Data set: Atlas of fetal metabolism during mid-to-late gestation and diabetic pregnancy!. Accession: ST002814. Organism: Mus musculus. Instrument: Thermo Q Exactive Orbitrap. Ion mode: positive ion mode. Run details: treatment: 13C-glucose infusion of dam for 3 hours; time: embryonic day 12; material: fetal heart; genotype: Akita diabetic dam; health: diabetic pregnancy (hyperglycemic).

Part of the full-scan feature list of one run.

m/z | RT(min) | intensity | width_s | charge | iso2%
204.1604 | 4.52 | 9.0e4 | 29 | - | -
204.1068 | 4.52 | 8.4e4 | 32 | - | -
76.0762 | 4.52 | 7.2e4 | 32 | - | -
173.1281 | 4.52 | 5.5e4 | 60 | - | -
132.1217 | 4.52 | 5.2e4 | 38 | - | -
163.0790 | 4.52 | 4.6e4 | 29 | - | -
120.1018 | 4.52 | 4.3e4 | 19 | - | -
132.0936 | 4.52 | 4.2e4 | 29 | - | -
244.0888 | 4.52 | 2.9e4 | 23 | - | -
247.0473 | 4.52 | 2.9e4 | 26 | - | -
413.3723 | 4.52 | 2.9e4 | 38 | - | -
256.0960 | 4.52 | 2.6e4 | 32 | - | -
253.0552 | 4.52 | 2.0e4 | 16 | - | -
274.1751 | 4.52 | 1.9e4 | 55 | - | -
214.1258 | 4.52 | 1.8e4 | 16 | - | -
152.0701 | 4.52 | 1.5e4 | 26 | - | -
209.1259 | 4.52 | 1.5e4 | 16 | - | -
442.1604 | 4.52 | 1.4e4 | 16 | - | -
204.1304 | 4.57 | 2.5e5 | 32 | - | -
205.1205 | 4.57 | 1.7e5 | 38 | - | -
126.0774 | 4.57 | 1.4e5 | 32 | - | -
200.1755 | 4.57 | 1.3e5 | 22 | - | -
204.0954 | 4.57 | 1.0e5 | 32 | - | -
204.1411 | 4.57 | 7.4e4 | 38 | - | -
102.0664 | 4.57 | 6.7e4 | 28 | - | -
204.0998 | 4.57 | 5.2e4 | 38 | - | -
514.3107 | 4.57 | 5.0e4 | 38 | - | -
132.1110 | 4.57 | 3.7e4 | 39 | - | -
190.0820 | 4.57 | 3.7e4 | 28 | - | -
322.1598 | 4.57 | 3.3e4 | 22 | - | -
293.0539 | 4.57 | 2.3e4 | 29 | - | -
203.8902 | 4.57 | 2.3e4 | 32 | - | -
111.0442 | 4.57 | 1.8e4 | 22 | - | -
84.0811 | 4.57 | 1.5e4 | 12 | - | -
370.2324 | 4.63 | 2.1e5 | 32 | 1 | -
187.1074 | 4.63 | 1.5e5 | 32 | - | -
240.1084 | 4.63 | 1.3e5 | 32 | - | -
85.0281 | 4.63 | 1.3e5 | 22 | - | -
222.1069 | 4.63 | 7.6e4 | 39 | - | -
350.1909 | 4.63 | 7.3e4 | 29 | 1 | -
